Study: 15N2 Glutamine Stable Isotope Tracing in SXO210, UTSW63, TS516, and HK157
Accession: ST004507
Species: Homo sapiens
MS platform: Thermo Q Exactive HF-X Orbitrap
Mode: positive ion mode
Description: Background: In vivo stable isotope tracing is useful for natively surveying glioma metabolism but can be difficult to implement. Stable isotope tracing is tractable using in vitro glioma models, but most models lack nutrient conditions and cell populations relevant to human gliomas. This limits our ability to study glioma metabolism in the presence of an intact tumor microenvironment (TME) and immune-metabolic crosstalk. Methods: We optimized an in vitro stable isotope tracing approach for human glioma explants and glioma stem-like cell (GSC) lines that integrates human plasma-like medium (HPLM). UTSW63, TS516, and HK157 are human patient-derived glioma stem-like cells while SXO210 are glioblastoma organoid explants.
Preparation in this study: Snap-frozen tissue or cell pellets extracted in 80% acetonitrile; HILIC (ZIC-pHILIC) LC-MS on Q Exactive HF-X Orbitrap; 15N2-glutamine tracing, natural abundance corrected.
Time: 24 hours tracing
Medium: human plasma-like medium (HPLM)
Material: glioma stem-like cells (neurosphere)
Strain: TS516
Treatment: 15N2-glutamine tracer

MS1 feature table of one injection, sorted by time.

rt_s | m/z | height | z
632 | 151.096 | 2.3e4 | -
632 | 351.017 | 2.2e4 | -
635 | 160.096 | 2.3e4 | -
636 | 112.895 | 7.3e4 | -
637 | 296.925 | 2.5e4 | -
638 | 136.061 | 1.5e5 | -
638 | 306.857 | 2.5e4 | -
641 | 322.909 | 9.2e4 | -
641 | 82.945 | 4.1e4 | -
641 | 208.934 | 2.9e4 | -
641 | 179.060 | 2.5e4 | -
641 | 396.841 | 2.4e4 | -
641 | 107.966 | 2.3e4 | -
641 | 270.021 | 2.2e4 | -
641 | 368.028 | 2.1e4 | -
641 | 358.960 | 2.1e4 | -
642 | 180.903 | 7.0e4 | -
642 | 240.094 | 2.9e4 | -
642 | 202.885 | 2.9e4 | -
642 | 159.112 | 2.3e4 | -
642 | 344.891 | 2.2e4 | -
642 | 340.881 | 2.2e4 | -
643 | 176.875 | 6.3e4 | -
643 | 321.912 | 2.8e4 | -
643 | 319.876 | 2.3e4 | -
644 | 444.030 | 5.8e4 | -
644 | 125.107 | 3.9e4 | -
645 | 94.929 | 1.8e5 | -
645 | 199.998 | 3.7e4 | -
645 | 115.050 | 2.4e4 | -
645 | 234.909 | 2.1e4 | -
646 | 175.143 | 1.4e5 | -
646 | 266.865 | 4.2e4 | -
646 | 118.088 | 3.0e4 | -
646 | 396.914 | 2.7e4 | -
648 | 320.872 | 6.9e4 | -
648 | 98.919 | 3.7e4 | -
648 | 236.899 | 2.5e4 | -
648 | 380.867 | 2.3e4 | -
648 | 239.148 | 2.2e4 | -
